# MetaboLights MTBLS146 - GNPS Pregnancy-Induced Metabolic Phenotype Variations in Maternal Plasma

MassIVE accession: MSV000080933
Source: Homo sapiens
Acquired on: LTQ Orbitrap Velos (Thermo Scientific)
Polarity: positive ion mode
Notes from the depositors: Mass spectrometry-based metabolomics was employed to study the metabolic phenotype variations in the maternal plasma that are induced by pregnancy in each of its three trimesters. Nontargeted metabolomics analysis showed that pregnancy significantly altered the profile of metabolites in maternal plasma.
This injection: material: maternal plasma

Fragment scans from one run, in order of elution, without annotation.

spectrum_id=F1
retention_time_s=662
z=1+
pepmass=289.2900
  peak_mz rel. int.
-------------------
  88.1058        38
  89.0921         5
 102.1042        21
 106.1235       100
 107.1039        13
 271.3385        76

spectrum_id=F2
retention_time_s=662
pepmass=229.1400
  peak_mz rel. int.
-------------------
 111.1426         6
 115.1194         3
 117.1345         2
 129.0173        30
 130.1193         2
 147.0854        24
 173.1409         4
 175.1576         2
 176.1571        37
 187.1572         4
 193.1576        11
 194.1447        95
 197.0524         8
 201.0468         3
 211.1975       100
 212.1877        64

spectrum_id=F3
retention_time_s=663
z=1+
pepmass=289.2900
  peak_mz rel. int.
-------------------
  88.1245        23
 102.1697        11
 106.1564        53
 107.1193         5
 244.3519         7
 270.3638       100
 271.3517        19

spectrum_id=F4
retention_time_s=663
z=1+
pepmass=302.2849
  peak_mz rel. int.
-------------------
 104.0881        27
 111.1530         2
 115.1555         3
 129.1276         3
 131.1217        17
 132.1326        72
 141.1335         4
 150.0930         7
 155.1370         5
 157.1273         2
 158.1498         9
 159.1268         3
 165.2104         4
 173.1606        12
 176.2223         7
 183.1382        21
 189.1186         3
 201.1578       100
 202.1483        40
 207.1698         6
 219.1809         3
 220.2563         5
 225.1975         4
 228.2247         9
 246.2461        16
 258.1660         3
 285.2673       100

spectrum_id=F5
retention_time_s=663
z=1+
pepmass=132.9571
  peak_mz rel. int.
-------------------
  87.0614         8
  88.1191        10
  88.9645        93
  89.9968         3
  91.0665         9
 100.9825        69
 103.0437         3
 105.1148       100

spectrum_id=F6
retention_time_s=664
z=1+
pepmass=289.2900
  peak_mz rel. int.
-------------------
  88.1296        20
 102.1645        10
 106.1317        53
 107.1257         3
 244.3567         7
 270.3939       100
 271.3973        14

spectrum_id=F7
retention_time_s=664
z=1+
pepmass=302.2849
  peak_mz rel. int.
-------------------
  90.0733         4
  99.1325         2
 101.0694         2
 103.0896        11
 104.1014        34
 111.1276         3
 115.0886         6
 127.1093         2
 129.1511         3
 131.0923        21
 132.1070        97
 141.1133         5
 150.1378         6
 155.1087         5
 157.1252         3
 158.1347        12
 170.2083         3
 173.1320        15
 176.1462        10
 183.1738        23
 189.1089         3
 201.1578       100
 202.1442        42
 207.1814         6
 219.1042         4
 220.1893         4
 225.1933         4
 228.2671         8
 246.2636        22
 258.1930         3
 284.3470         8
 285.2578        88

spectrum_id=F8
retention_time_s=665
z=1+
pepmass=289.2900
  peak_mz rel. int.
-------------------
  88.1184        37
 106.1383       100
 107.1202        11
 245.3107         2

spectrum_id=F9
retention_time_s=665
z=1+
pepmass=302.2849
  peak_mz rel. int.
-------------------
 103.1003        12
 104.1116        30
 115.1516         4
 129.0852         3
 131.1373        21
 132.0981        92
 141.1490         4
 150.1389         8
 155.1515         5
 157.1701         2
 158.1648        14
 159.1267         5
 173.1283        12
 176.1644        11
 183.1609        22
 189.1369         2
 201.1485       100
 202.1530        39
 207.2296         6
 219.2264         3
 220.1808         4
 225.2171         2
 246.3018        15
 258.1758         5
 284.3364        10
 285.2660        77

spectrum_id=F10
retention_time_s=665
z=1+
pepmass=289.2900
  peak_mz rel. int.
-------------------
  88.1158        42
  89.1114         4
 106.1241       100

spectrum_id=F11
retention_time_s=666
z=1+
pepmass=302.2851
  peak_mz rel. int.
-------------------
  90.0573         4
  99.1166         2
 103.1425        12
 104.1163        30
 115.1173         3
 116.1418         2
 129.0898         2
 131.1235        18
 132.1147        91
 141.1060         4
 150.1447         7
 158.1619        12
 159.1551         4
 173.1415        13
 176.1873         9
 183.1518        22
 201.1415       100
 202.1738        43
 207.2077         5
 219.2581         3
 225.2539         2
 228.2336        11
 246.2898        15
 285.2861        69

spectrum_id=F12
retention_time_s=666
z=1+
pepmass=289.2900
  peak_mz rel. int.
-------------------
 102.1371        20
 106.1469       100
 245.2956         4

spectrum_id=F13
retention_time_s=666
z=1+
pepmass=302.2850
  peak_mz rel. int.
-------------------
  90.0715         4
 103.0847        11
 104.0879        29
 115.0885         5
 129.1241         2
 131.1111        22
 132.1226        80
 150.0981         8
 155.1204         5
 158.1718        13
 159.1190         4
 165.2141         3
 173.1487        12
 176.1752         8
 183.1423        23
 184.1205         2
 201.1354       100
 202.1448        39
 219.1958         3
 220.2332         5
 228.2270         7
 246.2881        17
 258.1936         4
 285.2719        62
 302.2850         4

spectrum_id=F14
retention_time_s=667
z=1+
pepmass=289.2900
  peak_mz rel. int.
-------------------
  88.1126        37
 106.1178       100
 107.1441         7

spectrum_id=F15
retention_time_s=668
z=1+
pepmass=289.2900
  peak_mz rel. int.
-------------------
  89.1237        33
 107.1438       100
 119.1268         2
 215.2354         2
 243.2359         3
 247.2171         3
 257.1501         2
 261.1201         3

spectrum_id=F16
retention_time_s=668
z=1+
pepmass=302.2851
  peak_mz rel. int.
-------------------
  89.1176         2
  90.0844         4
  99.1100         2
 103.1370        11
 131.1592        21
 132.1321        80
 141.1635         4
 150.1525         6
 158.1868        12
 173.1744         9
 176.2251         8
 183.1891        22
 201.1869       100
 202.1774        40
 207.1971         4
 219.1487         4
 220.2240         5
 225.2018         2
 228.2654        10
 258.2651         4
 285.3194        46
 285.9599         2

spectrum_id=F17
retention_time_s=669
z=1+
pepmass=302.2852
  peak_mz rel. int.
-------------------
  90.1230         4
 104.1166        31
 115.0991         4
 129.0788         3
 131.1424        19
 132.1173        84
 141.1118         4
 150.1471         7
 155.1497         4
 158.1618        10
 159.1476         2
 173.1806        13
 176.1618         8
 183.1620        22
 201.1571       100
 202.1811        42
 207.2145         4
 219.1795         2
 220.2008         5
 225.2800         2
 228.2653        10
 246.3021        18
 258.2917         3
 283.7275         2
 285.2838        49

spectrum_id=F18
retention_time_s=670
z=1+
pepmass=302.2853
  peak_mz rel. int.
-------------------
 103.0582        12
 104.1295        31
 115.1204         4
 129.1214         4
 131.1578        18
 132.1269        86
 141.1128         4
 150.1334         7
 155.1589         4
 158.1869        13
 159.2032         4
 170.2156         3
 173.1477        13
 176.1503         8
 183.2098        24
 201.1716       100
 202.1971        44
 219.2142         3
 220.2736         4
 228.2793         9
 246.2869        17
 258.2894         4
 285.3101        46

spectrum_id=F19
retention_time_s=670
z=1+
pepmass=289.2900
  peak_mz rel. int.
-------------------
 107.1207       100
 232.2255         2
 252.2634         2
 257.1265         5
 260.8939         4
 272.3011         3
 274.2887         3

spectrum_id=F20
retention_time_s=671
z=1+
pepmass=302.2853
  peak_mz rel. int.
-------------------
  90.0900         3
 103.0949        11
 104.1185        29
 122.1278         3
 129.1104         3
 131.1479        21
 132.1128        83
 141.1448         3
 150.0896         7
 155.1534         5
 158.1500        10
 159.1326         3
 173.1411        12
 176.1729        10
 183.1602        20
 201.1731       100
 202.1482        42
 207.1347         3
 219.1751         2
 220.1951         5
 228.2675         9
 246.2727        16
 258.2416         3
 284.3371         7
 285.2466        46

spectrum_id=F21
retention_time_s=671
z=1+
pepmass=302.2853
  peak_mz rel. int.
-------------------
  89.0935         2
  90.1140         5
 103.0758        12
 104.0617        29
 115.0577         3
 116.1120         2
 122.0482         2
 129.0660         3
 131.0897        22
 132.0701        91
 141.1640         4
 150.0972         7
 155.1011         5
 157.1741         3
 158.1382        10
 159.1874         4
 170.2225         3
 173.0971        13
 176.1272         9
 183.1379        25
 201.1298       100
 202.1379        43
 207.1989         3
 219.1233         5
 220.1659         5
 228.2174         8
 246.2178        18
 258.1996         3
 284.3372         9
 285.1984        40

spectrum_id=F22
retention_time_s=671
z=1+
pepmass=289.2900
  peak_mz rel. int.
-------------------
  88.1007        42
  89.1193         5
 102.1290        20
 106.1180       100
 107.1229        10
 226.2797         3
 244.2982        12
 245.2672         4
 271.3272        61

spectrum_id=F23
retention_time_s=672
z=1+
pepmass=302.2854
  peak_mz rel. int.
-------------------
  90.0852         5
  99.0821         2
 103.1110        11
 104.1041        29
 115.0977         4
 122.1279         3
 127.1621         3
 129.0951         3
 131.1519        22
 132.1424        92
 141.1424         5
 150.1308         7
 155.1143         5
 157.1606         2
 158.1462        10
 170.1786         3
 173.1760        13
 176.1483         9
 183.1682        24
 201.1460       100
 202.1751        41
 207.1719         3
 219.1745         4
 220.2302         4
 228.2751         8
 285.2847        40

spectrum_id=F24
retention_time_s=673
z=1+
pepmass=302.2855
  peak_mz rel. int.
-------------------
  90.0985         3
 101.0834         2
 103.1298        12
 104.1201        29
 115.1175         3
 127.1378         3
 131.1362        21
 132.1298        89
 141.1612         5
 150.1225         7
 158.1673        13
 159.1597         3
 173.1725        13
 176.1763        10
 183.1682        20
 184.2325         2
 201.1811       100
 202.1670        44
 207.1549         2
 219.1216         3
 220.1814         5
 228.2520         9
 246.2668        16
 258.2779         3
 285.2611        31

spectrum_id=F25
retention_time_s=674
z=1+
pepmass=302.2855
  peak_mz rel. int.
-------------------
  99.0668         3
 103.1190        12
 104.0982        31
 115.1013         4
 122.1150         2
 129.1389         3
 131.1266        21
 132.0823        91
 141.1277         4
 155.1437         4
 157.1367         2
 158.1310        12
 159.1921         3
 170.1683         2
 173.1169        14
 176.1115         8
 183.1492        23
 184.1336         2
 201.1594       100
 202.1489        43
 207.1116         2
 219.1638         3
 246.2547        18
 258.2607         3
 285.2545        33

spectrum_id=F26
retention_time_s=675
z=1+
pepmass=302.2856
  peak_mz rel. int.
-------------------
  90.0710         3
 103.1040        11
 104.0833        29
 115.0662         3
 116.0895         3
 127.0768         3
 131.1194        21
 132.0804        90
 150.0843         7
 155.0938         4
 157.1960         3
 158.1441        12
 159.1213         3
 173.1559        12
 176.1109        10
 183.1207        23
 201.1687       100
 202.1436        41
 219.1608         4
 220.1803         4
 228.2306         9
 246.2634        16
 258.2659         3
 285.2349        29

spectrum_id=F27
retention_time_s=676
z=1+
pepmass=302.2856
  peak_mz rel. int.
-------------------
  90.0620         4
 103.1002        12
 104.1096        28
 115.0887         3
 116.1081         3
 122.0927         3
 129.1706         3
 131.0889        20
 132.0889        90
 141.1075         3
 150.1790         7
 155.1259         5
 157.1540         2
 158.1417        15
 159.1005         4
 173.1306        14
 176.1390         9
 183.1190        22
 184.2232         2
 201.1288       100
 202.1490        44
 219.0455         3
 220.1926         5
 228.2190        10
 246.2299        17
 258.1572         3
 284.2267         7
 285.2397        25

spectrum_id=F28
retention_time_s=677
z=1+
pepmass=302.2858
  peak_mz rel. int.
-------------------
 103.1053        12
 104.1235        30
 115.1095         5
 116.1428         3
 131.1444        21
 132.1322        89
 141.1728         3
 150.1419         7
 155.1390         5
 157.1761         2
 158.1842        13
 159.2007         3
 170.2179         2
 173.1723        14
 176.1447         9
 183.1516        22
 201.1687       100
 202.1532        39
 219.1934         3
 220.2107         4
 258.2958         3
 285.2459        20

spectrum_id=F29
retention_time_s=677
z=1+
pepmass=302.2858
  peak_mz rel. int.
-------------------
  75.0577         2
  90.0640         4
 103.0972        13
 104.0983        33
 115.0852         4
 116.1204         3
 127.0901         3
 129.1584         3
 131.0962        22
 132.0891        93
 141.1161         5
 150.1227         8
 155.1878         5
 158.1848        13
 159.1279         3
 170.2182         3
 173.1607        12
 176.1327        11
 183.1334        22
 201.1332       100
 202.1172        42
 219.1358         4
 220.1726         6
 228.2022         9
 246.2734        16
 258.2008         3
 284.3376         6
 285.2231        19

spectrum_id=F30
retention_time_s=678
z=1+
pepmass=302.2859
  peak_mz rel. int.
-------------------
  90.1245         3
  99.1232         2
 103.1287        13
 104.0985        33
 115.1067         3
 127.1626         2
 129.1716         3
 131.1542        25
 132.1403        96
 150.1461         9
 155.1734         4
 157.1122         2
 158.1833        14
 173.1651        13
 176.1610        12
 183.1758        21
 201.1731       100
 202.2019        45
 219.2162         2
 220.2151         5
 228.2512        10
 246.2740        15
 284.3312         6
 285.2913        16

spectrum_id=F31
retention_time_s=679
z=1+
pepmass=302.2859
  peak_mz rel. int.
-------------------
  90.0815         4
 103.1163        13
 104.1033        34
 115.0722         4
 127.1019         2
 129.0850         3
 131.1250        26
 132.1124       100
 141.1386         4
 150.1183         9
 155.0973         5
 158.1675        15
 159.1574         2
 173.1770        12
 176.1495        12
 183.1815        23
 184.1966         2
 201.1887        84
 202.1618        41
 219.1926         5
 220.2327         5
 228.2748         8
 246.2928        17
 258.2607         3
 285.2966         9

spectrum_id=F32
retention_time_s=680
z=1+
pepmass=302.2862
  peak_mz rel. int.
-------------------
  90.1068         4
 103.1147        16
 104.1073        33
 115.1360         3
 116.1419         3
 122.1408         2
 129.1683         3
 131.1224        25
 132.1055       100
 141.1367         4
 150.1060         9
 155.0875         6
 158.1590        14
 159.1280         3
 170.1880         3
 173.1142        12
 176.1678        11
 183.1288        20
 201.1361        83
 202.1469        39
 219.1741         3
 220.1824         5
 228.2318         8
 246.2704        16
 258.2766         3
 284.3369         7
 285.3208         7

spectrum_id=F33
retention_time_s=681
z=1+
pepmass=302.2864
  peak_mz rel. int.
-------------------
  90.0981         4
 103.1118        14
 104.1170        35
 115.0884         3
 116.1277         3
 122.1600         2
 131.1512        26
 132.1149       100
 141.1348         4
 150.1248         7
 155.1919         5
 158.1520        15
 159.1452         3
 173.1408        11
 176.1801        12
 183.1591        18
 201.1552        79
 202.1765        31
 219.2176         3
 220.2430         3
 228.2373         7
 246.2995        15
 258.2150         4
 285.3017         5

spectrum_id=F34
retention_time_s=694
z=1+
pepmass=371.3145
  peak_mz rel. int.
-------------------
 111.1085        16
 129.1022        52
 147.0866        41
 223.0477         3
 241.1830        35
 259.2303       100
 311.0886        13
 339.1464         9
 343.1968         3
 353.2963         4

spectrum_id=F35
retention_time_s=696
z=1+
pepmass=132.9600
  peak_mz rel. int.
-------------------
  87.0531         5
  88.0791         3
  88.9747        83
  90.0616         5
  91.1275         4
 101.0429       100
 103.0749         2
 105.1027        20

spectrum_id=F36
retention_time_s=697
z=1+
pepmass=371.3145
  peak_mz rel. int.
-------------------
 111.1092        17
 129.1038        58
 147.0830        43
 223.0751         2
 241.1966        36
 259.2289       100
 259.8469         3
 311.0999        16
 339.1893        10
 353.3284         4
 355.1853         3

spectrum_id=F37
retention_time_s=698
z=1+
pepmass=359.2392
  peak_mz rel. int.
-------------------
 106.1380         6
 167.1814         6
 185.0869        28
 209.0579        11
 213.2352         4
 215.1950         4
 243.2547         5
 247.1935         5
 284.9562         9
 290.1982         7
 295.3615         5
 297.3031         4
 299.0871       100
 301.2682         4
 303.3008        15
 313.1797        18
 314.3776         8
 315.2455        14
 316.2717         4
 317.3011         5
 323.3913         7
 326.2863         5
 327.2388        61
 329.2006         4
 331.2338         7
 339.2800         5
 341.3000        70
 344.3188         4

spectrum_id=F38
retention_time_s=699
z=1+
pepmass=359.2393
  peak_mz rel. int.
-------------------
 159.1227         3
 167.1684         4
 171.1733         5
 185.1216        23
 209.0302         5
 211.1779         3
 213.2114         4
 231.1790         2
 245.0554         2
 247.2457         3
 249.1042         2
 257.2687         2
 259.3254         4
 262.2752         3
 270.2637         3
 273.1131         3
 285.0705         8
 290.1550         6
 299.1065       100
 301.2130         4
 303.3270         6
 312.3653         3
 313.2213         8
 316.2885         2
 327.2944        36
 328.2045         3
 329.4051         3
 341.3013        40
 342.3411         4

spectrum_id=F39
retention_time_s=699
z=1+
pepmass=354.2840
  peak_mz rel. int.
-------------------
 103.0790       100
 175.0764        81
 336.3809         4
 337.2954        19

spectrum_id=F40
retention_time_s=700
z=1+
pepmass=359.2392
  peak_mz rel. int.
-------------------
 167.1642         6
 185.1313        43
 209.0272         7
 247.2434         6
 285.2661         9
 291.3558         6
 299.2109       100
 300.2812         4
 303.2885        14
 312.3326         9
 313.3110        12
 314.3557         8
 315.2178        11
 317.2897         5
 327.2423        52
 329.2086         6
 331.2248         3
 341.3911        52
 343.3761         4
